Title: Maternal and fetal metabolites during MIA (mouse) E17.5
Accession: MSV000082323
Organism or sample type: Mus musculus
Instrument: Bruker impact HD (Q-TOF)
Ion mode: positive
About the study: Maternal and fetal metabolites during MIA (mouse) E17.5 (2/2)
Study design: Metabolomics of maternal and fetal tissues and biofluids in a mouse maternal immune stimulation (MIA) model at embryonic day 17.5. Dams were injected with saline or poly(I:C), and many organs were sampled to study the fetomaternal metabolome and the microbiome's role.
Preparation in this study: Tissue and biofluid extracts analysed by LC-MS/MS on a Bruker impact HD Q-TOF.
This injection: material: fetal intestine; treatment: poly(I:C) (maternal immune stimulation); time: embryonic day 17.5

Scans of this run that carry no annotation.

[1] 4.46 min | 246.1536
87.0252 17%
88.0343 6%
99.9871 6%
102.0485 11%
103.8871 5%
120.0790 14%
120.1294 10%
132.9573 8%
142.1612 21%
143.1611 11%
149.0087 7%
164.9630 10%
169.0202 9%
174.9803 10%
175.1504 8%
187.1240 7%
196.0895 6%
199.0198 12%
200.1468 8%
202.1544 10%
203.0682 10%
206.0060 11%
229.1312 35%
246.1554 100%

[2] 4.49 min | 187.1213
85.9454 7%
108.9935 7%
114.9602 6%
114.9762 6%
119.9702 6%
126.9837 6%
127.0841 7%
128.9335 8%
131.9740 6%
141.0930 6%
146.9576 3%
149.0672 6%
153.9470 6%
163.1116 4%
165.0754 24%
166.0767 8%
171.8019 4%
173.0925 5%
173.1620 5%
177.0140 4%
181.0128 8%
181.1273 11%
181.9520 5%
183.0225 6%
187.1203 100%

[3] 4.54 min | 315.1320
99.0796 16%
100.8896 11%
105.0336 22%
143.0680 12%
148.0772 12%
149.0623 20%
150.0633 16%
204.9307 12%
223.0472 10%
227.1118 10%
228.0467 10%
230.0151 20%
242.1158 12%
243.1024 11%
253.1306 12%
260.0810 15%
261.0162 10%
264.1444 16%
277.2063 13%
278.1152 13%
279.9880 11%
288.1121 12%
307.0305 11%
309.1179 18%
310.9969 11%
311.9681 15%
313.0999 15%
315.1339 100%

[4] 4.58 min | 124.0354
78.0325 100%
88.0212 96%
100.0329 100%
117.9601 54%
124.0365 93%

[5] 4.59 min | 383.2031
85.0296 6%
163.0878 4%
198.8936 5%
216.9053 4%
233.1703 5%
247.0247 4%
279.2367 7%
282.1396 4%
283.0244 6%
293.0247 7%
295.1417 4%
300.1347 5%
305.2010 5%
307.8972 4%
320.9861 5%
321.0465 7%
321.2340 5%
330.1828 7%
340.9487 4%
345.2039 4%
353.2346 4%
365.1868 4%
373.8127 5%
377.0162 4%
378.8272 4%
381.1085 4%
381.2393 6%
383.2047 100%

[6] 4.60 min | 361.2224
101.0231 9%
115.0752 100%
127.1448 8%
151.0093 9%
190.0908 9%
224.9772 9%
225.1191 9%
228.0878 8%
229.0725 8%
229.1508 39%
239.1158 9%
247.1582 46%
248.1554 7%
257.0065 9%
257.1586 8%
260.8964 7%
277.1506 8%
287.1334 12%
302.1212 7%
316.0962 8%
328.0237 10%
330.0658 7%
331.1856 9%
337.1969 12%
343.2172 15%
349.1251 8%
359.2168 8%
361.2196 28%

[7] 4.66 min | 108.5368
78.0016 10%
87.0111 13%
97.5132 7%
98.5117 100%
99.5133 9%
104.5228 12%

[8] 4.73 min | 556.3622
99.0458 6%
122.0231 6%
133.0811 7%
144.0904 6%
198.1388 8%
201.1661 11%
229.1593 9%
231.1530 6%
241.1968 7%
253.1990 16%
254.1987 18%
281.2298 9%
301.2653 8%
359.0758 7%
381.3175 33%
382.3260 10%
400.0913 7%
464.0545 8%
499.1994 7%
502.1890 8%
502.3261 28%
503.3436 8%
520.3471 16%
523.1266 7%
535.7546 7%
551.7349 8%
554.2446 6%
556.3666 100%

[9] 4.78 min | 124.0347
82.9881 67%
83.0971 47%
84.9594 100%
96.0448 37%
96.0791 32%
113.9622 50%
121.0341 40%

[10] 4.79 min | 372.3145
109.0997 9%
134.0995 15%
142.1590 40%
165.0118 13%
182.0931 14%
203.1935 12%
219.1363 9%
236.9693 9%
241.1784 9%
245.0473 12%
246.1143 9%
246.1732 11%
259.0884 16%
263.2435 12%
276.9709 9%
280.2616 11%
290.0197 10%
292.9946 10%
299.0279 24%
319.2334 13%
322.9637 12%
334.0554 9%
337.9737 9%
351.0068 15%
353.2010 12%
355.2681 10%
356.1209 9%
372.3143 100%

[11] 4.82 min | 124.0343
112.0299 100%
114.9668 62%

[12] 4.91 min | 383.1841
99.9839 3%
124.1214 2%
130.9212 3%
139.1199 3%
148.0631 2%
159.1890 4%
177.1391 3%
179.0317 3%
182.0030 4%
215.9768 2%
221.1153 4%
221.1350 3%
232.1210 7%
245.0043 4%
275.9409 4%
280.9312 2%
280.9518 2%
290.0159 2%
291.1563 2%
315.1896 2%
315.9798 2%
318.0968 2%
331.0312 3%
358.8465 2%
378.9804 2%
381.1646 2%
381.2489 3%
383.1833 100%

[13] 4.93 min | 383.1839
85.0316 5%
167.0305 6%
172.1298 7%
185.0839 7%
187.1499 7%
195.9799 7%
196.1116 5%
206.0115 4%
248.0005 7%
249.0142 7%
267.1158 8%
275.1352 7%
281.9958 5%
292.1328 8%
299.1270 6%
313.2029 10%
318.1488 7%
319.0510 10%
323.1818 5%
331.1143 8%
335.2348 6%
337.1341 8%
340.1075 6%
350.6627 5%
359.0644 5%
360.0911 5%
381.1812 6%
383.1827 100%

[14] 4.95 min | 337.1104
97.0652 53%
152.0644 78%
174.1244 50%
181.0864 78%
187.0773 80%
214.8016 33%
219.0609 48%
224.0860 82%
255.1124 55%
258.9976 82%
275.9409 38%
277.0372 48%
278.9688 55%
279.0939 45%
282.1123 58%
282.9419 50%
289.2162 65%
300.9723 55%
317.0421 28%
317.2108 28%
318.0810 82%
319.2482 40%
320.2358 100%
331.2150 45%
335.2218 33%

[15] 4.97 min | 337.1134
188.0590 61%
189.0512 97%
201.0396 64%
244.0439 82%
259.9598 52%
271.9333 100%
279.0894 100%
281.2292 61%
314.9315 42%
317.0010 52%
318.9415 55%
334.2149 48%
335.2226 85%

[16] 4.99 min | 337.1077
86.0981 13%
108.0873 15%
131.0398 5%
140.1448 9%
161.0929 6%
166.9801 7%
181.0103 13%
182.1517 6%
185.9738 13%
203.1103 7%
213.9475 7%
241.1070 10%
243.1761 7%
251.0099 7%
255.9917 9%
256.9058 10%
277.1368 11%
277.1769 7%
293.2139 10%
300.1040 9%
302.2119 8%
314.1589 10%
319.2239 5%
322.8983 14%
325.0822 8%
330.0214 13%
335.2260 17%
337.1059 100%

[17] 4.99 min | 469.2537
112.0493 7%
113.0619 6%
126.0238 7%
142.9454 6%
197.0401 6%
232.1117 10%
250.9515 7%
257.2255 5%
265.9781 6%
286.9695 9%
288.0681 7%
309.2196 7%
319.0259 5%
329.2677 6%
342.9028 5%
372.2023 6%
380.9646 5%
383.2192 16%
399.9847 6%
411.9312 7%
422.2689 5%
425.0128 8%
425.1894 5%
432.0808 6%
435.1119 6%
450.2740 7%
467.2721 5%
469.2528 100%

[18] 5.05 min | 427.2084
109.1035 10%
136.0065 7%
136.9276 5%
175.0780 7%
189.1124 6%
208.9475 6%
221.1312 9%
249.0182 9%
257.0714 6%
269.0670 6%
274.9902 8%
277.0138 6%
298.0750 7%
305.9651 6%
311.0176 6%
312.8584 6%
314.0223 6%
315.1903 5%
320.9866 5%
328.9596 6%
349.7800 6%
361.3736 5%
361.9645 6%
367.0350 6%
388.9043 5%
399.9150 6%
411.2229 6%
427.2115 100%

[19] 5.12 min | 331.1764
113.0597 100%
149.0588 18%
177.0219 9%
206.0010 5%
209.1169 8%
229.1046 10%
233.0345 8%
236.9748 13%
248.0029 11%
255.9727 11%
257.0106 27%
258.9718 5%
271.1317 6%
276.0149 17%
278.0110 12%
280.9937 9%
288.9696 5%
290.2231 10%
292.9250 10%
295.9712 14%
296.0215 8%
302.9988 6%
309.0075 9%
311.2275 13%
314.3044 9%
329.0590 11%

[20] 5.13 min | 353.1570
170.9667 2%
185.9406 2%
200.9878 1%
216.9486 1%
220.9372 1%
223.0453 2%
242.0386 1%
247.9559 1%
255.0421 2%
256.9419 1%
261.0628 2%
263.0325 2%
263.2233 1%
283.0149 2%
285.0623 2%
294.2568 1%
296.2276 2%
297.0662 2%
297.9704 1%
299.3172 1%
300.9291 2%
316.7700 2%
320.0591 2%
324.7692 1%
327.9234 2%
331.2232 2%
333.2010 2%
353.1581 100%

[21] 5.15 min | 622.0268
178.0859 3%
186.9674 3%
213.1732 3%
220.9419 3%
244.9277 6%
245.9380 4%
246.9173 4%
247.9344 3%
249.9002 3%
267.9484 3%
268.9416 3%
279.1096 3%
286.0634 3%
291.8964 4%
325.1145 10%
326.1216 6%
338.9878 4%
343.1867 3%
351.9599 4%
393.9734 8%
403.9620 3%
413.9772 4%
452.8169 3%
467.1161 3%
475.9987 4%
539.9973 6%
560.0333 3%
622.0287 100%

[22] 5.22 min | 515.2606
107.0841 4%
115.0704 4%
123.0798 4%
137.9181 4%
184.0710 7%
189.9246 4%
192.9703 3%
211.1012 8%
252.9904 4%
263.0632 4%
281.1154 4%
292.9726 4%
299.1417 6%
311.0270 5%
320.0344 5%
322.9067 4%
328.1653 4%
338.2372 5%
368.9448 4%
396.3008 4%
401.1990 4%
407.1479 4%
417.3548 5%
482.6769 4%
505.8351 8%
512.3381 12%
513.3334 7%
515.2612 100%

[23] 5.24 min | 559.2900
135.0668 2%
145.1056 2%
155.0656 2%
161.1384 2%
164.0402 2%
191.1818 2%
215.1818 2%
224.8724 2%
256.9783 2%
318.7133 3%
320.9760 2%
337.2577 3%
339.8799 3%
344.9530 2%
366.0332 2%
366.8832 2%
425.0623 2%
430.0160 2%
437.2524 3%
459.0114 3%
464.1026 3%
512.0464 2%
519.0098 2%
526.4869 6%
547.0261 2%
556.3164 4%
557.3239 8%
559.2902 100%

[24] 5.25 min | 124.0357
84.9566 61%
120.9785 100%

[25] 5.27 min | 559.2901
135.0690 2%
136.0749 1%
144.1034 2%
153.0560 2%
169.0241 2%
203.0675 1%
203.9597 2%
232.1325 2%
267.1668 2%
278.0968 2%
294.1523 2%
318.9841 2%
350.9861 1%
385.1649 2%
387.9890 2%
391.1787 2%
401.3032 1%
409.1740 2%
441.3576 1%
447.9930 1%
455.7075 2%
466.9803 2%
469.0670 3%
516.1107 2%
557.1667 2%
557.3256 10%
557.4976 2%
559.2892 100%

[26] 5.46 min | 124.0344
93.0213 100%
97.9337 41%
124.0361 65%

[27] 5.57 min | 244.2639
83.0855 7%
131.0491 7%
135.0829 5%
141.0622 10%
149.0117 8%
153.0723 5%
173.0149 4%
173.9926 8%
188.0732 4%
194.0533 12%
194.9949 7%
198.1150 9%
201.9809 12%
214.9432 5%
225.0686 10%
244.2667 100%

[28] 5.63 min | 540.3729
104.1000 9%
104.1154 11%
161.1350 8%
172.0483 7%
173.1167 7%
184.0750 14%
201.1605 7%
213.1896 8%
217.1924 8%
220.0855 8%
233.1865 7%
254.2021 9%
255.2138 8%
302.0826 9%
310.2742 7%
336.0485 7%
365.3208 25%
441.3407 11%
486.3351 17%
498.4865 10%
504.3501 22%
507.4467 9%
509.9724 7%
520.3473 23%
522.3539 24%
523.3624 14%
538.3465 39%
540.3666 100%

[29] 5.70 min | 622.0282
91.0549 3%
162.9648 3%
216.1851 3%
227.9793 3%
228.9654 3%
243.9399 6%
244.9284 3%
248.9336 3%
265.9458 3%
289.9401 4%
300.1494 4%
300.9982 3%
310.9226 3%
319.0905 3%
321.6752 3%
329.9577 4%
332.0366 3%
373.0915 3%
393.9707 7%
416.7761 4%
423.0267 3%
475.9937 3%
477.9759 8%
494.8702 3%
540.0091 12%
541.0178 4%
573.0671 4%
622.0299 100%

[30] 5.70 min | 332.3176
88.0766 7%
91.0527 5%
99.0819 5%
113.0596 6%
120.0841 5%
123.1131 5%
147.1222 7%
149.0575 8%
150.0588 6%
155.0334 5%
175.1245 6%
176.9377 5%
182.9515 5%
185.1278 6%
219.0518 7%
223.0875 6%
260.9828 6%
270.9363 6%
277.2188 5%
292.0121 6%
295.0888 9%
295.1982 7%
303.9586 5%
313.1936 13%
317.2185 7%
318.8917 6%
328.9532 7%
332.3199 100%

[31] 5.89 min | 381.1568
85.0301 12%
113.0222 17%
159.8118 12%
161.1137 9%
166.9752 8%
193.9940 12%
221.0011 12%
225.1054 12%
227.1139 20%
229.9895 10%
231.1598 10%
243.1139 10%
248.9877 7%
259.9928 10%
263.1337 10%
269.1309 16%
272.1551 8%
275.1333 15%
287.1358 7%
293.1376 22%
299.1424 100%
300.1406 11%
321.9644 11%
331.8491 10%
354.1205 11%
360.0177 10%
363.1465 10%
372.1549 18%

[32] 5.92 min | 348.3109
110.1067 3%
162.1160 5%
163.1147 3%
166.1101 5%
175.1294 2%
176.1169 2%
185.9769 3%
192.8965 2%
213.9903 2%
225.0441 2%
226.2143 2%
229.0599 2%
230.9908 3%
246.0874 2%
251.1154 2%
256.2660 18%
257.2650 3%
268.2537 2%
280.1239 3%
280.9999 3%
294.9034 2%
300.2889 8%
309.1984 2%
310.9633 3%
317.7919 3%
328.0184 3%
330.3099 3%
348.3129 100%

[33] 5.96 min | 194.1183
130.9840 11%
135.0336 8%
135.0447 9%
146.0730 9%
146.1633 11%
152.0456 10%
157.0408 9%
163.9618 10%
166.8360 6%
167.0716 32%
167.2131 6%
171.0090 9%
177.9599 8%
187.9945 13%
194.1197 100%

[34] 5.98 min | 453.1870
96.1327 7%
124.0791 6%
143.8160 10%
165.1183 6%
186.9842 6%
236.9472 7%
241.0430 6%
242.0766 8%
244.0570 6%
244.9701 8%
249.0071 7%
275.0739 6%
284.0964 9%
290.8538 6%
297.1020 8%
319.1132 6%
333.8280 7%
333.9872 6%
343.0779 9%
346.9907 7%
365.1401 6%
365.9583 8%
369.1666 7%
394.1766 7%
419.8366 6%
420.8444 7%
451.2443 8%
453.1833 100%

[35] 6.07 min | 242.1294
77.0394 6%
135.0699 10%
182.0816 4%
183.0641 6%
184.1154 8%
210.1070 6%
211.1124 6%
225.1093 8%
227.0997 12%
242.1255 100%

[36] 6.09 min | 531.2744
118.0865 5%
119.0858 100%
120.0889 8%
133.0650 13%
135.0807 5%
263.1293 13%
397.2032 7%
411.1812 3%
531.2747 26%

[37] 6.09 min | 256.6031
99.0393 6%
107.0849 12%
135.0804 100%
136.0792 6%
142.0880 7%
158.9948 10%
164.9848 9%
168.0545 11%
168.9818 7%
173.0035 6%
177.0947 7%
178.0612 42%
189.0030 7%
191.0206 8%
203.0164 7%
207.0135 19%
207.9681 10%
217.0491 7%
218.9958 6%
220.9811 8%
225.0215 19%
227.0861 9%
236.0888 44%
245.0961 19%
246.0374 8%
246.0918 8%
254.0999 13%
255.0564 7%

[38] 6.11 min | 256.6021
107.0855 25%
117.0001 12%
119.0842 27%
120.0846 14%
132.0448 10%
135.0820 100%
156.0428 15%
161.1021 8%
169.0507 22%
174.9761 16%
175.0631 13%
177.0983 13%
178.0585 17%
193.0329 9%
207.0110 14%
225.0227 20%
227.0905 16%
229.0154 11%
235.0618 8%
236.0930 14%
237.0924 10%
237.2119 8%
239.0468 8%
240.0145 14%
242.0346 15%
244.0773 9%
249.0331 12%
254.0992 32%

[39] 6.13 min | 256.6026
98.9747 10%
107.0825 11%
110.9726 9%
123.0828 11%
133.0670 21%
135.0797 100%
136.0789 15%
142.0463 10%
148.0579 12%
155.9769 12%
156.0446 27%
165.0528 10%
169.0545 27%
177.0939 9%
178.0525 11%
198.0196 8%
199.0718 36%
207.0985 12%
209.0599 8%
221.0226 20%
225.0213 20%
226.0215 9%
235.0582 9%
236.0921 24%
244.0808 21%
245.0953 54%
249.0139 9%
254.1018 20%

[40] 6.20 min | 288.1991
106.0876 4%
126.9974 5%
131.0092 9%
145.0296 5%
155.9927 7%
167.0212 4%
167.1325 3%
169.0545 4%
178.0549 4%
184.0700 4%
184.2118 8%
196.2032 5%
198.9663 3%
199.1551 6%
219.9478 6%
220.9290 4%
232.1720 15%
242.1915 9%
244.0038 4%
244.0653 6%
245.0949 7%
264.9989 6%
265.0925 3%
268.2613 11%
271.2724 4%
275.1330 5%
286.2747 7%
288.2021 100%

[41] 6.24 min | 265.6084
125.0242 6%
128.9272 5%
129.9963 5%
133.0406 8%
135.0838 19%
140.0533 9%
155.0073 8%
156.0504 7%
157.0521 7%
158.0635 9%
166.9984 6%
169.0539 22%
174.0158 7%
175.0321 6%
178.0544 20%
184.9906 7%
185.0121 6%
206.1090 6%
214.0743 6%
218.0871 8%
220.9146 7%
230.9318 6%
236.0891 24%
244.8538 5%
245.0910 100%
248.0959 8%
254.0996 36%
260.9958 5%

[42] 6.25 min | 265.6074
85.0245 14%
95.0812 10%
107.0841 21%
131.0270 15%
135.0817 67%
135.1161 14%
136.0853 10%
142.0241 10%
150.0455 14%
156.0410 21%
167.0753 19%
169.0518 27%
171.9554 10%
177.0890 10%
178.0601 71%
179.0233 13%
194.9857 10%
198.0803 12%
203.0233 18%
219.1144 10%
234.0139 13%
236.0854 43%
237.0468 10%
245.0928 100%
247.1099 10%
249.1886 9%
251.0730 13%
254.0994 100%

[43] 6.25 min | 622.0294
86.0945 4%
119.0854 9%
131.0875 4%
160.0530 5%
235.0669 4%
247.9352 10%
254.9283 4%
255.0550 4%
280.9611 4%
285.1252 4%
304.9806 4%
314.9860 5%
351.9675 5%
356.1050 5%
376.6524 5%
379.2472 5%
396.8396 4%
415.9773 6%
475.9912 5%
478.0729 5%
524.7467 5%
539.9444 4%
540.0065 9%
556.2211 4%
558.0483 4%
579.3262 4%
619.3734 6%
622.0291 100%

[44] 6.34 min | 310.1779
217.0677 3%
224.0215 7%
226.8743 5%
243.0072 6%
246.9918 6%
271.9322 4%
286.9900 4%
289.0132 4%
295.0855 7%
301.7048 3%
304.0336 5%
308.2247 9%
308.2569 4%
310.1781 100%

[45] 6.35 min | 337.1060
77.0046 10%
104.1089 8%
115.0371 7%
119.0878 13%
131.0855 9%
162.9661 14%
164.9730 10%
165.1565 8%
169.0720 11%
170.9528 9%
171.1196 19%
194.0871 8%
215.9642 11%
215.9991 10%
225.0269 9%
242.2063 9%
242.9483 9%
243.9761 8%
246.9632 8%
263.0048 14%
274.9089 8%
276.0645 10%
313.2037 9%
323.7731 13%
325.2337 10%
331.2186 17%
335.2095 9%
337.1051 100%

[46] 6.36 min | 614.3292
86.0583 5%
95.0464 6%
104.1083 5%
122.0606 8%
134.0595 8%
152.0697 17%
170.0828 5%
188.0918 72%
206.1008 4%
220.0327 6%
294.0678 4%
310.1812 7%
311.2593 93%
312.2634 20%
400.0932 4%
452.2769 6%
476.2314 4%
511.6810 4%
512.2819 7%
530.2858 19%
531.2949 6%
560.3035 7%
569.7263 5%
578.3124 33%
579.3122 6%
596.3257 32%
597.3257 7%
614.3280 100%

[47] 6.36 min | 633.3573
85.0293 5%
104.1072 10%
107.0859 3%
121.1007 3%
129.0732 4%
140.0665 6%
144.0969 5%
160.1148 3%
267.2196 3%
274.1094 4%
283.0193 4%
304.0259 4%
362.1608 3%
405.6806 3%
416.0547 3%
428.3746 3%
431.2225 3%
433.0136 3%
438.1727 4%
456.3201 5%
471.3554 3%
472.3414 3%
504.3092 4%
525.5264 4%
542.2281 10%
543.2467 3%
593.4915 4%
633.3622 100%

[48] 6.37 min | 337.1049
130.0787 5%
133.0475 5%
133.0711 11%
176.9388 4%
192.8668 4%
201.9715 5%
204.1376 4%
225.0268 5%
232.0929 6%
242.9068 3%
247.1323 3%
275.1322 9%
285.0969 6%
295.1194 7%
296.8654 4%
301.2249 7%
305.9539 4%
312.9890 4%
313.2139 3%
314.8616 3%
316.0748 4%
317.1247 4%
319.0635 4%
319.1934 4%
324.9513 4%
331.2271 4%
335.2281 8%
337.1070 100%

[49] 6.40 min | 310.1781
137.1145 4%
149.0582 6%
151.8136 4%
173.1282 9%
175.0315 7%
189.1603 8%
210.9669 5%
245.0508 5%
265.0807 6%
310.1779 100%

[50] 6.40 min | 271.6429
104.1029 97%
130.9970 49%
154.9371 56%
161.9895 62%
164.0616 85%
167.0223 72%
184.0768 46%
188.9420 85%
199.1022 77%
200.9872 36%
202.9779 72%
206.0695 90%
224.1349 49%
236.1081 87%
253.1546 79%
262.8419 100%
269.0754 64%
270.1268 90%

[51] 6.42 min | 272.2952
85.1017 7%
97.1054 10%
131.0057 7%
135.0759 8%
136.0841 5%
139.0337 15%
148.0388 10%
165.1197 7%
167.9460 8%
169.0424 7%
172.9555 7%
173.0136 11%
178.0561 10%
185.0798 5%
204.0624 10%
209.0864 9%
214.9674 6%
223.0740 11%
254.1037 7%
254.2465 3%
254.2802 3%
255.1861 11%
257.1133 10%
260.9922 4%
262.8774 10%
263.1399 8%
272.2941 100%
